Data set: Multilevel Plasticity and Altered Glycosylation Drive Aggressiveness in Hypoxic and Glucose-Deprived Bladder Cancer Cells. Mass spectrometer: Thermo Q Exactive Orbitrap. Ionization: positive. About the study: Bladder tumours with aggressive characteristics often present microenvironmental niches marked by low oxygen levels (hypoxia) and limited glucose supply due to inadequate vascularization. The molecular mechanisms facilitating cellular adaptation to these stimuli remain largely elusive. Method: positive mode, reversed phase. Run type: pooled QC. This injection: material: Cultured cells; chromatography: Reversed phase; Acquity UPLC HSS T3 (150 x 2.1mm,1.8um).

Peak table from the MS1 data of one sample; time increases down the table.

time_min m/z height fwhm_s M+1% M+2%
7.46 253.1796 2.4e5 9 - -
7.46 136.0170 1.4e5 11 - -
7.46 225.0291 8.9e4 272 - -
7.46 180.0444 6.3e4 141 - -
7.46 98.9952 4.8e4 12 - -
7.46 189.1636 4.5e4 8 - -
7.46 430.4406 4.3e4 16 - -
7.46 196.0039 4.0e4 13 - -
7.46 149.0293 4.0e4 13 - -
7.48 294.2636 1.9e5 8 - -
7.48 314.3414 8.6e4 9 - -
7.48 100.0147 7.5e4 18 - -
7.48 113.9704 7.1e4 46 - -
7.48 452.3728 5.7e4 7 - -
7.48 166.0645 5.3e4 78 - -
7.51 277.2371 2.7e5 8 - -
7.51 570.3546 1.2e5 8 - -
7.51 186.9810 1.1e5 197 - -
7.51 304.6545 7.7e4 5 - -
7.51 454.2926 5.3e4 5 - -
7.53 374.3625 1.3e5 8 - -
7.55 273.9547 4.7e4 31 - -
7.57 184.9855 2.7e5 177 - -
7.57 219.1953 8.0e4 5 - -
7.57 251.1267 5.1e4 9 - -
7.57 172.1525 4.7e4 32 - -
7.57 538.1626 4.2e4 17 - -
7.59 115.9643 2.8e5 135 - -
7.59 267.6466 1.3e5 5 - -
7.59 372.7459 1.1e5 105 - -
7.59 288.1600 9.2e4 5 - -
7.59 313.9605 5.9e4 67 - -
7.59 188.1432 4.9e4 44 - -
7.59 205.1587 4.4e4 18 - -
7.59 125.9912 4.2e4 12 - -
7.62 154.9966 1.3e5 58 - -
7.62 240.1803 5.0e4 12 - -
7.62 148.1120 4.3e4 32 - -
7.62 175.1118 4.0e4 9 - -
7.64 110.5221 2.0e5 21 - -
7.64 136.0647 1.4e5 16 - -
7.64 199.9988 8.9e4 159 - -
7.64 136.0382 8.2e4 47 - -
7.64 325.2371 8.0e4 5 - -
7.64 211.1692 5.6e4 75 - -
7.64 271.1147 5.0e4 16 - -
7.64 179.1429 4.4e4 25 - -
7.64 229.8928 4.0e4 7 - -
7.66 440.3730 8.3e4 7 - -
7.66 356.3518 6.2e4 9 - -
7.66 498.4588 4.7e4 12 - -
7.66 159.1168 4.2e4 12 - -
7.68 156.9839 1.0e5 267 - -
7.68 263.2003 9.8e4 9 - -
7.68 181.1586 6.0e4 63 - -
7.68 251.2003 4.7e4 7 - -
7.68 257.9770 4.5e4 11 - -
7.68 125.9815 4.4e4 15 - -
7.68 117.0913 4.4e4 20 - -
7.68 110.1049 4.1e4 9 - -
7.70 296.9711 1.9e5 114 - -
7.70 99.5127 1.6e5 172 - -
7.70 255.1952 6.8e4 5 - -
7.70 408.3231 6.1e4 8 - -
7.70 328.9357 4.8e4 12 - -
7.70 441.4279 3.8e4 11 - -
7.73 136.0171 1.2e5 15 - -
7.73 102.0393 5.4e4 32 - -
7.73 98.9951 3.8e4 11 - -
7.75 454.2924 2.1e5 8 - -
7.77 141.9833 2.4e5 189 - -
7.77 371.2643 1.1e5 85 - -
7.77 267.1367 6.7e4 5 - -
7.77 102.0617 4.9e4 23 - -
7.77 223.1691 4.7e4 17 - -
7.79 399.2637 1.1e5 83 - -
7.79 123.0554 6.2e4 36 - -
7.84 288.1600 2.1e5 8 25 -
7.84 295.6479 9.3e4 7 - -
7.84 296.1459 8.8e4 7 - -
7.84 580.2911 7.9e4 5 - -
7.84 100.5104 6.8e4 97 - -
7.84 467.4439 4.7e4 20 - -
7.86 100.0147 5.1e4 27 - -
7.86 149.0292 4.0e4 23 - -
7.88 94.5473 1.1e5 50 - -
7.88 259.6311 9.8e4 7 - -
7.88 98.9846 8.9e4 8 - -
7.88 211.1092 7.9e4 5 - -
7.88 215.1250 6.5e4 171 - -
7.88 124.0759 4.9e4 27 - -
7.88 204.0002 4.4e4 5 - -
7.88 216.1747 4.2e4 12 - -
7.88 176.1349 3.9e4 13 - -
7.90 391.7777 1.0e5 76 - -
7.90 214.2164 9.6e4 8 - -
7.93 309.2056 8.8e4 5 - -
7.93 206.1175 5.2e4 20 - -
7.95 221.1535 1.6e5 11 - -
7.95 273.1669 5.2e4 11 - -
7.95 269.2107 5.2e4 23 - -
7.95 125.9910 3.9e4 11 - -
7.97 112.0183 2.6e5 155 - -
7.97 235.2055 4.6e4 15 - -
7.97 114.0964 3.9e4 13 - -
7.99 116.0531 4.4e4 13 - -
8.01 454.3887 2.8e5 8 36 -
8.01 305.1745 1.6e5 11 - -
8.04 371.7659 6.5e4 65 - -
8.04 240.1804 4.4e4 17 - -
8.06 238.9429 1.5e5 123 - -
8.06 158.9860 1.4e5 187 - -
8.08 287.1980 1.9e5 8 - -
8.08 434.3390 1.8e5 19 - -
8.08 399.7683 1.1e5 94 - -
8.08 271.2265 1.0e5 13 - -
8.08 247.2055 9.8e4 11 - -
8.08 530.3240 7.9e4 5 - -
8.08 299.2213 6.1e4 7 - -
8.10 91.0281 1.8e5 39 - -
8.10 259.6310 9.7e4 5 - -
8.10 253.2159 6.6e4 9 - -
8.10 159.1168 5.3e4 9 - -
8.10 138.0912 4.9e4 28 - -
8.10 144.1747 4.5e4 20 - -
8.10 170.1539 3.7e4 17 - -
8.13 249.1847 2.2e5 8 - -
8.13 386.2553 1.1e5 84 - -
8.13 259.1393 1.1e5 7 - -
8.13 413.2659 5.8e4 50 - -
8.13 86.0606 5.0e4 69 - -
8.13 185.1148 4.3e4 13 - -
8.15 235.1691 1.5e5 8 - -
8.15 179.1178 8.1e4 271 - -
8.15 412.2709 5.8e4 40 - -
8.15 312.3621 5.4e4 5 - -
8.15 181.1586 5.3e4 27 - -
8.15 102.0287 5.1e4 45 - -
8.15 516.4561 5.0e4 15 - -
8.17 136.0123 1.7e5 88 - -
8.17 288.1422 7.5e4 7 - -
8.17 365.1356 5.9e4 5 - -
8.17 214.1259 5.0e4 7 - -
8.17 128.1435 4.4e4 24 - -
8.17 114.0852 4.4e4 40 - -
8.17 147.0916 4.3e4 33 - -
8.17 219.1126 3.9e4 16 - -
8.19 497.4901 4.9e4 5 - -
8.19 370.3675 4.4e4 5 - -
8.19 167.1430 4.1e4 5 - -
8.22 140.9956 7.9e4 189 - -
8.22 241.2160 7.5e4 43 - -
8.22 181.0144 5.1e4 67 - -
8.24 482.3603 2.2e5 9 26 -
8.24 335.2787 1.7e5 8 - -
8.24 267.1564 1.6e5 7 - -
8.24 169.0457 1.6e5 150 - -
8.24 115.0392 1.5e5 7 - -
8.24 171.1017 1.5e5 7 - -
8.24 264.2531 1.4e5 8 - -
8.24 107.0706 1.3e5 9 - -
8.24 89.0603 7.8e4 44 - -
8.24 123.0488 5.8e4 30 - -
8.24 457.4591 4.5e4 8 - -
8.26 269.2084 2.5e5 8 - -
8.26 385.7536 2.2e5 84 - -
8.26 313.2346 1.6e5 8 - -
8.26 102.0400 5.3e4 23 - -
8.26 206.1175 4.9e4 30 - -
8.26 114.0981 4.9e4 27 - -
8.26 115.9577 4.6e4 9 - -
8.26 329.2084 4.4e4 5 - -
8.26 491.4441 3.9e4 11 - -
8.28 136.0165 1.5e5 56 - -
8.28 442.3887 6.2e4 7 - -
8.28 136.0382 5.5e4 11 - -
8.31 148.1120 4.2e4 19 - -
8.33 480.3444 2.5e5 12 28 -
8.33 398.7615 1.7e5 98 - -
8.33 206.1903 1.2e5 5 - -
8.33 201.9757 5.3e4 40 - -
8.33 170.1538 4.2e4 11 - -
8.33 116.0531 4.1e4 12 - -
8.37 306.2425 5.8e4 7 - -
8.40 349.1619 6.4e4 8 - -
8.40 400.2713 4.8e4 9 - -
8.42 365.1357 2.0e5 12 27 -
8.42 411.7694 1.1e5 84 - -
8.44 464.3132 1.1e5 8 - -
8.44 317.2085 1.1e5 5 - -
8.44 356.2791 7.7e4 5 - -
8.44 724.5261 4.3e4 13 - -
8.44 427.4125 3.8e4 12 - -
8.46 343.1537 2.2e5 12 - -
8.46 421.2322 2.0e5 7 - -
8.46 219.6068 1.6e5 5 - -
8.46 277.1797 1.4e5 7 - -
8.46 312.2530 1.4e5 7 - -
8.46 360.1799 8.7e4 15 - -
8.46 405.2590 7.6e4 5 - -
